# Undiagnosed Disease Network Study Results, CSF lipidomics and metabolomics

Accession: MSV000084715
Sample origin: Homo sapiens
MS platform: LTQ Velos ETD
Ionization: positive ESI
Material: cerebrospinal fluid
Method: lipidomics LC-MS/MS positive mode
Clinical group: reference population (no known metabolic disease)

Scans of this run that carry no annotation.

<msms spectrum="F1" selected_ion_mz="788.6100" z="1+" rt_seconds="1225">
<ions>
<pt mz="771.7877" intensity="20"/>
<pt mz="524.4186" intensity="12"/>
<pt mz="504.2772" intensity="11"/>
<pt mz="368.2864" intensity="15"/>
<pt mz="367.2864" intensity="16"/>
<pt mz="186.0605" intensity="99"/>
<pt mz="185.0652" intensity="221"/>
<pt mz="184.0518" intensity="1000"/>
</ions>
</msms>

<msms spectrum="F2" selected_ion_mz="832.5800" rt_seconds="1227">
<ions>
<pt mz="832.5869" intensity="208"/>
<pt mz="774.5182" intensity="18"/>
<pt mz="773.5127" intensity="442"/>
<pt mz="650.5275" intensity="36"/>
<pt mz="649.5188" intensity="1000"/>
<pt mz="627.5378" intensity="121"/>
<pt mz="489.2400" intensity="26"/>
<pt mz="341.3062" intensity="34"/>
<pt mz="146.9824" intensity="220"/>
</ions>
</msms>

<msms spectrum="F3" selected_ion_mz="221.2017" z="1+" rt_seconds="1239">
<ions>
<pt mz="204.0857" intensity="288"/>
<pt mz="203.1271" intensity="1000"/>
<pt mz="193.1635" intensity="214"/>
<pt mz="189.2340" intensity="51"/>
<pt mz="180.0765" intensity="49"/>
<pt mz="179.2238" intensity="186"/>
<pt mz="177.2129" intensity="106"/>
<pt mz="165.1068" intensity="243"/>
<pt mz="164.1674" intensity="72"/>
<pt mz="162.0603" intensity="104"/>
<pt mz="159.1989" intensity="63"/>
<pt mz="123.1657" intensity="91"/>
<pt mz="121.0995" intensity="51"/>
<pt mz="109.1104" intensity="64"/>
</ions>
</msms>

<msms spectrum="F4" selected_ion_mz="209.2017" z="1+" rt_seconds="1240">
<ions>
<pt mz="192.1989" intensity="207"/>
<pt mz="191.1085" intensity="1000"/>
<pt mz="181.2351" intensity="40"/>
<pt mz="168.0868" intensity="66"/>
<pt mz="167.1147" intensity="334"/>
<pt mz="163.2072" intensity="93"/>
<pt mz="153.1675" intensity="146"/>
<pt mz="152.1956" intensity="425"/>
<pt mz="151.0966" intensity="69"/>
<pt mz="149.0442" intensity="470"/>
</ions>
</msms>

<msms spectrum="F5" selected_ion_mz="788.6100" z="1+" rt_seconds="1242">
<ions>
<pt mz="771.6290" intensity="12"/>
<pt mz="745.5082" intensity="10"/>
<pt mz="729.5801" intensity="29"/>
<pt mz="525.4393" intensity="11"/>
<pt mz="186.0312" intensity="88"/>
<pt mz="185.0512" intensity="243"/>
<pt mz="184.0564" intensity="1000"/>
</ions>
</msms>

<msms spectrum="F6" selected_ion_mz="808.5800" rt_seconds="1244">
<ions>
<pt mz="808.5856" intensity="316"/>
<pt mz="749.5118" intensity="548"/>
<pt mz="625.5189" intensity="1000"/>
<pt mz="603.5372" intensity="320"/>
<pt mz="524.3125" intensity="12"/>
<pt mz="469.2709" intensity="11"/>
<pt mz="465.2394" intensity="36"/>
<pt mz="184.0739" intensity="17"/>
<pt mz="146.9823" intensity="561"/>
</ions>
</msms>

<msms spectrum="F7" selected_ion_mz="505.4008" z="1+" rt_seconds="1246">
<ions>
<pt mz="497.0842" intensity="1000"/>
<pt mz="488.3551" intensity="464"/>
<pt mz="487.5222" intensity="831"/>
<pt mz="486.7894" intensity="137"/>
<pt mz="473.3152" intensity="77"/>
<pt mz="470.3388" intensity="107"/>
<pt mz="469.3374" intensity="101"/>
<pt mz="463.5481" intensity="72"/>
<pt mz="460.7562" intensity="114"/>
<pt mz="449.4288" intensity="90"/>
<pt mz="447.2374" intensity="389"/>
<pt mz="446.1358" intensity="86"/>
<pt mz="445.2108" intensity="366"/>
<pt mz="431.3462" intensity="74"/>
<pt mz="420.3363" intensity="66"/>
<pt mz="417.3611" intensity="81"/>
<pt mz="345.2375" intensity="66"/>
<pt mz="123.1063" intensity="74"/>
</ions>
</msms>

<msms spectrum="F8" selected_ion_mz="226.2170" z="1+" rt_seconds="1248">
<ions>
<pt mz="209.1977" intensity="149"/>
<pt mz="208.1671" intensity="366"/>
<pt mz="192.1995" intensity="36"/>
<pt mz="191.1746" intensity="36"/>
<pt mz="167.1588" intensity="1000"/>
<pt mz="166.1237" intensity="963"/>
<pt mz="165.1043" intensity="87"/>
<pt mz="154.1899" intensity="37"/>
<pt mz="150.1281" intensity="223"/>
<pt mz="142.1586" intensity="51"/>
<pt mz="141.1173" intensity="769"/>
<pt mz="140.1750" intensity="43"/>
<pt mz="136.0877" intensity="37"/>
<pt mz="127.1516" intensity="84"/>
<pt mz="126.1599" intensity="25"/>
<pt mz="123.1498" intensity="122"/>
<pt mz="100.1270" intensity="983"/>
<pt mz="95.0450" intensity="25"/>
</ions>
</msms>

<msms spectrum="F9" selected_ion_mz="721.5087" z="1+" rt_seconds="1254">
<ions>
<pt mz="704.6791" intensity="172"/>
<pt mz="703.8378" intensity="1000"/>
<pt mz="691.2280" intensity="281"/>
<pt mz="685.6170" intensity="176"/>
<pt mz="663.1245" intensity="206"/>
<pt mz="661.4246" intensity="374"/>
<pt mz="647.5585" intensity="154"/>
<pt mz="591.5530" intensity="368"/>
<pt mz="575.2502" intensity="351"/>
<pt mz="530.3303" intensity="178"/>
<pt mz="528.3489" intensity="348"/>
<pt mz="507.4655" intensity="206"/>
<pt mz="493.2782" intensity="179"/>
<pt mz="465.3108" intensity="186"/>
<pt mz="434.7190" intensity="236"/>
<pt mz="393.4324" intensity="167"/>
<pt mz="369.7362" intensity="200"/>
<pt mz="317.3058" intensity="132"/>
</ions>
</msms>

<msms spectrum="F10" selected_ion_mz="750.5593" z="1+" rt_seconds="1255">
<ions>
<pt mz="628.7068" intensity="10"/>
<pt mz="607.3930" intensity="29"/>
<pt mz="573.1008" intensity="12"/>
<pt mz="551.3258" intensity="52"/>
<pt mz="496.2460" intensity="12"/>
<pt mz="495.2646" intensity="18"/>
<pt mz="361.0987" intensity="11"/>
<pt mz="204.9871" intensity="10"/>
<pt mz="194.0153" intensity="11"/>
<pt mz="186.0788" intensity="103"/>
<pt mz="185.0775" intensity="297"/>
<pt mz="184.0740" intensity="1000"/>
<pt mz="125.0001" intensity="30"/>
</ions>
</msms>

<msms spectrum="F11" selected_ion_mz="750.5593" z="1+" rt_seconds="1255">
<ions>
<pt mz="733.7437" intensity="18"/>
<pt mz="732.7005" intensity="45"/>
<pt mz="731.9932" intensity="27"/>
<pt mz="707.7075" intensity="22"/>
<pt mz="692.4761" intensity="20"/>
<pt mz="665.3521" intensity="21"/>
<pt mz="663.5204" intensity="192"/>
<pt mz="651.6911" intensity="28"/>
<pt mz="626.6517" intensity="105"/>
<pt mz="625.6065" intensity="97"/>
<pt mz="609.6466" intensity="32"/>
<pt mz="496.2858" intensity="20"/>
<pt mz="494.2742" intensity="21"/>
<pt mz="390.3192" intensity="23"/>
<pt mz="364.3903" intensity="33"/>
<pt mz="186.1065" intensity="58"/>
<pt mz="185.0303" intensity="192"/>
<pt mz="184.0446" intensity="1000"/>
</ions>
</msms>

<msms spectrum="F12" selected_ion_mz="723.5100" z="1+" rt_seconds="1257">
<ions>
<pt mz="706.6025" intensity="223"/>
<pt mz="705.5467" intensity="323"/>
<pt mz="665.4437" intensity="36"/>
<pt mz="664.5273" intensity="1000"/>
<pt mz="663.4720" intensity="657"/>
<pt mz="641.1918" intensity="22"/>
<pt mz="638.0532" intensity="25"/>
<pt mz="625.7260" intensity="22"/>
<pt mz="608.4694" intensity="54"/>
<pt mz="607.4647" intensity="40"/>
<pt mz="599.5384" intensity="151"/>
<pt mz="591.3574" intensity="18"/>
<pt mz="527.2950" intensity="18"/>
<pt mz="515.8315" intensity="18"/>
<pt mz="479.4220" intensity="15"/>
<pt mz="409.4163" intensity="15"/>
<pt mz="375.2634" intensity="18"/>
<pt mz="306.2996" intensity="18"/>
</ions>
</msms>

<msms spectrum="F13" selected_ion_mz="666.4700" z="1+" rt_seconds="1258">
<ions>
<pt mz="610.4017" intensity="322"/>
<pt mz="609.4012" intensity="73"/>
<pt mz="554.3397" intensity="922"/>
<pt mz="553.3369" intensity="518"/>
<pt mz="552.3315" intensity="109"/>
<pt mz="506.9998" intensity="20"/>
<pt mz="498.2770" intensity="1000"/>
<pt mz="497.2741" intensity="926"/>
<pt mz="496.2706" intensity="341"/>
<pt mz="495.2625" intensity="37"/>
<pt mz="442.2124" intensity="116"/>
<pt mz="441.2109" intensity="116"/>
<pt mz="440.8698" intensity="25"/>
<pt mz="440.2052" intensity="54"/>
<pt mz="383.1185" intensity="20"/>
<pt mz="227.8324" intensity="21"/>
<pt mz="160.9924" intensity="20"/>
<pt mz="131.9467" intensity="21"/>
</ions>
</msms>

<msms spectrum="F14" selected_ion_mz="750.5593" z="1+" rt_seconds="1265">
<ions>
<pt mz="648.5176" intensity="26"/>
<pt mz="607.2060" intensity="27"/>
<pt mz="598.8632" intensity="30"/>
<pt mz="516.4294" intensity="31"/>
<pt mz="481.3549" intensity="26"/>
<pt mz="430.3829" intensity="27"/>
<pt mz="335.1927" intensity="28"/>
<pt mz="279.0233" intensity="34"/>
<pt mz="264.0555" intensity="25"/>
<pt mz="223.8723" intensity="29"/>
<pt mz="185.0783" intensity="139"/>
<pt mz="184.0740" intensity="1000"/>
<pt mz="154.1440" intensity="25"/>
<pt mz="93.1273" intensity="26"/>
</ions>
</msms>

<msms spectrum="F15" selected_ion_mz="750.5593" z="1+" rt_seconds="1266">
<ions>
<pt mz="750.5667" intensity="1000"/>
<pt mz="733.5535" intensity="58"/>
<pt mz="732.7279" intensity="89"/>
<pt mz="715.7106" intensity="24"/>
<pt mz="707.4742" intensity="91"/>
<pt mz="706.6434" intensity="33"/>
<pt mz="692.6928" intensity="57"/>
<pt mz="691.7383" intensity="59"/>
<pt mz="690.5311" intensity="66"/>
<pt mz="689.3611" intensity="42"/>
<pt mz="665.2550" intensity="47"/>
<pt mz="663.4198" intensity="77"/>
<pt mz="626.5620" intensity="60"/>
<pt mz="625.6952" intensity="66"/>
<pt mz="609.6003" intensity="106"/>
<pt mz="608.6334" intensity="31"/>
<pt mz="184.9541" intensity="50"/>
<pt mz="183.9953" intensity="180"/>
</ions>
</msms>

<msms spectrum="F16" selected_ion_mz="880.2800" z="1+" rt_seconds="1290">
<ions>
<pt mz="313.0970" intensity="23"/>
<pt mz="312.1003" intensity="15"/>
<pt mz="311.0990" intensity="54"/>
<pt mz="239.0768" intensity="222"/>
<pt mz="238.0808" intensity="267"/>
<pt mz="237.0803" intensity="1000"/>
<pt mz="223.0648" intensity="40"/>
<pt mz="207.0694" intensity="17"/>
<pt mz="207.0332" intensity="11"/>
<pt mz="163.0611" intensity="42"/>
<pt mz="149.0455" intensity="13"/>
</ions>
</msms>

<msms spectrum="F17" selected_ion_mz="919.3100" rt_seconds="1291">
<ions>
<pt mz="901.7719" intensity="664"/>
<pt mz="900.7439" intensity="455"/>
<pt mz="888.2829" intensity="300"/>
<pt mz="883.8187" intensity="310"/>
<pt mz="883.0495" intensity="306"/>
<pt mz="861.7750" intensity="411"/>
<pt mz="860.9098" intensity="360"/>
<pt mz="859.5860" intensity="310"/>
<pt mz="858.7717" intensity="321"/>
<pt mz="838.4753" intensity="255"/>
<pt mz="834.7427" intensity="718"/>
<pt mz="833.7189" intensity="250"/>
<pt mz="818.7114" intensity="471"/>
<pt mz="776.5151" intensity="281"/>
<pt mz="769.7770" intensity="624"/>
<pt mz="768.9857" intensity="1000"/>
<pt mz="593.5198" intensity="284"/>
<pt mz="492.4265" intensity="420"/>
</ions>
</msms>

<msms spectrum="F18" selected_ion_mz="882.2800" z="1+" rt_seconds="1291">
<ions>
<pt mz="313.0969" intensity="40"/>
<pt mz="312.0993" intensity="25"/>
<pt mz="311.0986" intensity="40"/>
<pt mz="241.0736" intensity="35"/>
<pt mz="240.0780" intensity="106"/>
<pt mz="239.0768" intensity="584"/>
<pt mz="238.0809" intensity="411"/>
<pt mz="237.0803" intensity="1000"/>
<pt mz="225.0581" intensity="18"/>
<pt mz="224.0650" intensity="17"/>
<pt mz="223.0654" intensity="36"/>
<pt mz="207.0699" intensity="22"/>
<pt mz="207.0303" intensity="13"/>
<pt mz="165.0574" intensity="12"/>
<pt mz="163.0611" intensity="57"/>
</ions>
</msms>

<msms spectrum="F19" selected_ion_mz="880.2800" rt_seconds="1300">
<ions>
<pt mz="862.8060" intensity="12"/>
<pt mz="861.8330" intensity="10"/>
<pt mz="831.3491" intensity="1000"/>
<pt mz="830.6489" intensity="155"/>
<pt mz="822.6895" intensity="18"/>
<pt mz="820.6961" intensity="24"/>
<pt mz="817.5777" intensity="10"/>
<pt mz="795.3302" intensity="14"/>
<pt mz="609.3502" intensity="25"/>
<pt mz="239.0909" intensity="30"/>
<pt mz="238.1265" intensity="34"/>
<pt mz="237.0737" intensity="89"/>
</ions>
</msms>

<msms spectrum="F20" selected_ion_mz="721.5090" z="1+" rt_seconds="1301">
<ions>
<pt mz="590.6707" intensity="125"/>
<pt mz="521.3578" intensity="125"/>
<pt mz="465.2497" intensity="112"/>
<pt mz="447.5164" intensity="126"/>
<pt mz="428.3511" intensity="107"/>
<pt mz="411.2589" intensity="114"/>
<pt mz="350.7982" intensity="111"/>
<pt mz="348.3860" intensity="114"/>
<pt mz="283.8912" intensity="121"/>
<pt mz="202.0919" intensity="117"/>
<pt mz="184.0738" intensity="1000"/>
<pt mz="164.9725" intensity="114"/>
<pt mz="147.1345" intensity="116"/>
<pt mz="98.1278" intensity="117"/>
</ions>
</msms>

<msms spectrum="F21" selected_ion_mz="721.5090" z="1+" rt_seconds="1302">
<ions>
<pt mz="712.7725" intensity="250"/>
<pt mz="704.5595" intensity="673"/>
<pt mz="703.5284" intensity="1000"/>
<pt mz="689.3414" intensity="177"/>
<pt mz="686.6709" intensity="152"/>
<pt mz="685.5823" intensity="220"/>
<pt mz="663.3976" intensity="253"/>
<pt mz="661.5418" intensity="790"/>
<pt mz="636.3885" intensity="145"/>
<pt mz="634.5038" intensity="157"/>
<pt mz="633.4568" intensity="248"/>
<pt mz="595.5977" intensity="175"/>
<pt mz="591.3669" intensity="376"/>
<pt mz="531.4888" intensity="129"/>
<pt mz="505.4962" intensity="143"/>
<pt mz="503.4586" intensity="179"/>
<pt mz="465.4796" intensity="144"/>
<pt mz="184.1242" intensity="229"/>
</ions>
</msms>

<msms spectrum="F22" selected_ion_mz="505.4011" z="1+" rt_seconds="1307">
<ions>
<pt mz="496.9977" intensity="1000"/>
<pt mz="488.3345" intensity="206"/>
<pt mz="487.3804" intensity="557"/>
<pt mz="473.3702" intensity="45"/>
<pt mz="463.8117" intensity="45"/>
<pt mz="451.3446" intensity="50"/>
<pt mz="447.3305" intensity="417"/>
<pt mz="446.1768" intensity="77"/>
<pt mz="445.1580" intensity="281"/>
<pt mz="443.6953" intensity="85"/>
<pt mz="432.0435" intensity="45"/>
<pt mz="431.2848" intensity="68"/>
<pt mz="417.3580" intensity="69"/>
<pt mz="412.6518" intensity="59"/>
<pt mz="401.0995" intensity="44"/>
<pt mz="389.1765" intensity="47"/>
<pt mz="375.2823" intensity="92"/>
<pt mz="351.3991" intensity="47"/>
</ions>
</msms>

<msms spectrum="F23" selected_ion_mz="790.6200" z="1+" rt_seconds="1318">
<ions>
<pt mz="773.6709" intensity="11"/>
<pt mz="666.5633" intensity="33"/>
<pt mz="186.0260" intensity="86"/>
<pt mz="185.0277" intensity="254"/>
<pt mz="184.0147" intensity="1000"/>
</ions>
</msms>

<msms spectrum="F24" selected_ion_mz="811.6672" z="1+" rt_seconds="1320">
<ions>
<pt mz="794.7509" intensity="230"/>
<pt mz="793.9354" intensity="12"/>
<pt mz="753.6183" intensity="238"/>
<pt mz="752.6725" intensity="182"/>
<pt mz="751.7474" intensity="20"/>
<pt mz="629.5881" intensity="28"/>
<pt mz="628.6130" intensity="25"/>
<pt mz="185.0259" intensity="135"/>
<pt mz="184.0664" intensity="1000"/>
</ions>
</msms>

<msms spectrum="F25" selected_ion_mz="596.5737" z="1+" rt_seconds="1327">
<ions>
<pt mz="505.8315" intensity="917"/>
<pt mz="270.2371" intensity="1000"/>
<pt mz="219.1734" intensity="815"/>
<pt mz="211.2071" intensity="964"/>
<pt mz="163.1126" intensity="963"/>
<pt mz="133.0872" intensity="962"/>
<pt mz="110.9663" intensity="913"/>
<pt mz="107.0804" intensity="864"/>
</ions>
</msms>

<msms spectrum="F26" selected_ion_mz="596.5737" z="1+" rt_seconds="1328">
<ions>
<pt mz="579.5437" intensity="1000"/>
<pt mz="578.5963" intensity="507"/>
<pt mz="577.7742" intensity="245"/>
<pt mz="566.6732" intensity="96"/>
<pt mz="561.4641" intensity="109"/>
<pt mz="560.6529" intensity="96"/>
<pt mz="538.3763" intensity="539"/>
<pt mz="537.2188" intensity="172"/>
<pt mz="536.3309" intensity="202"/>
<pt mz="523.3681" intensity="292"/>
<pt mz="522.3603" intensity="129"/>
<pt mz="520.1019" intensity="75"/>
<pt mz="511.2395" intensity="166"/>
<pt mz="509.3901" intensity="79"/>
<pt mz="495.3014" intensity="88"/>
<pt mz="467.4601" intensity="244"/>
<pt mz="425.2714" intensity="88"/>
<pt mz="355.3514" intensity="76"/>
</ions>
</msms>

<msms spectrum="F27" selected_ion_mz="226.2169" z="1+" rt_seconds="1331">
<ions>
<pt mz="209.1835" intensity="114"/>
<pt mz="208.2196" intensity="274"/>
<pt mz="180.2172" intensity="85"/>
<pt mz="169.1730" intensity="79"/>
<pt mz="168.1919" intensity="201"/>
<pt mz="167.1119" intensity="707"/>
<pt mz="166.0985" intensity="796"/>
<pt mz="155.0985" intensity="55"/>
<pt mz="154.1675" intensity="41"/>
<pt mz="152.1844" intensity="26"/>
<pt mz="150.1313" intensity="173"/>
<pt mz="141.1311" intensity="607"/>
<pt mz="136.1211" intensity="41"/>
<pt mz="126.1465" intensity="29"/>
<pt mz="123.0909" intensity="142"/>
<pt mz="122.0900" intensity="26"/>
<pt mz="100.1171" intensity="1000"/>
<pt mz="86.1167" intensity="811"/>
</ions>
</msms>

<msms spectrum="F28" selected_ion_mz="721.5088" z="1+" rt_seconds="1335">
<ions>
<pt mz="704.4335" intensity="734"/>
<pt mz="703.5806" intensity="806"/>
<pt mz="702.8823" intensity="402"/>
<pt mz="685.5551" intensity="292"/>
<pt mz="683.2238" intensity="195"/>
<pt mz="677.4628" intensity="183"/>
<pt mz="675.6019" intensity="256"/>
<pt mz="663.3516" intensity="343"/>
<pt mz="661.2977" intensity="1000"/>
<pt mz="647.4726" intensity="231"/>
<pt mz="636.6537" intensity="377"/>
<pt mz="605.3172" intensity="244"/>
<pt mz="601.4957" intensity="202"/>
<pt mz="591.3428" intensity="242"/>
<pt mz="563.1735" intensity="230"/>
<pt mz="533.0664" intensity="250"/>
<pt mz="477.7538" intensity="192"/>
<pt mz="375.2688" intensity="167"/>
</ions>
</msms>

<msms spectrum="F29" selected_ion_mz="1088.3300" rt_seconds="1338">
<ions>
<pt mz="1070.7059" intensity="960"/>
<pt mz="1053.1942" intensity="543"/>
<pt mz="1044.4539" intensity="510"/>
<pt mz="1030.9178" intensity="447"/>
<pt mz="1030.3171" intensity="749"/>
<pt mz="1028.7443" intensity="392"/>
<pt mz="1003.4933" intensity="1000"/>
<pt mz="987.0323" intensity="384"/>
<pt mz="943.4188" intensity="439"/>
<pt mz="929.5548" intensity="502"/>
<pt mz="824.4667" intensity="750"/>
<pt mz="803.8960" intensity="511"/>
<pt mz="774.7515" intensity="641"/>
<pt mz="756.6234" intensity="442"/>
<pt mz="740.1479" intensity="574"/>
<pt mz="647.6276" intensity="302"/>
<pt mz="429.0693" intensity="650"/>
<pt mz="355.1865" intensity="362"/>
</ions>
</msms>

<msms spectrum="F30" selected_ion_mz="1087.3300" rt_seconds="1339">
<ions>
<pt mz="1070.0011" intensity="557"/>
<pt mz="1069.2787" intensity="1000"/>
<pt mz="1049.5726" intensity="379"/>
<pt mz="1038.2032" intensity="442"/>
<pt mz="1027.8226" intensity="444"/>
<pt mz="1017.8874" intensity="335"/>
<pt mz="1013.1303" intensity="319"/>
<pt mz="1009.8267" intensity="362"/>
<pt mz="1003.5969" intensity="560"/>
<pt mz="1002.4651" intensity="840"/>
<pt mz="951.5558" intensity="488"/>
<pt mz="944.6669" intensity="384"/>
<pt mz="819.3743" intensity="417"/>
<pt mz="806.8241" intensity="332"/>
<pt mz="757.7292" intensity="396"/>
<pt mz="739.7034" intensity="488"/>
<pt mz="503.1039" intensity="595"/>
<pt mz="355.2665" intensity="465"/>
</ions>
</msms>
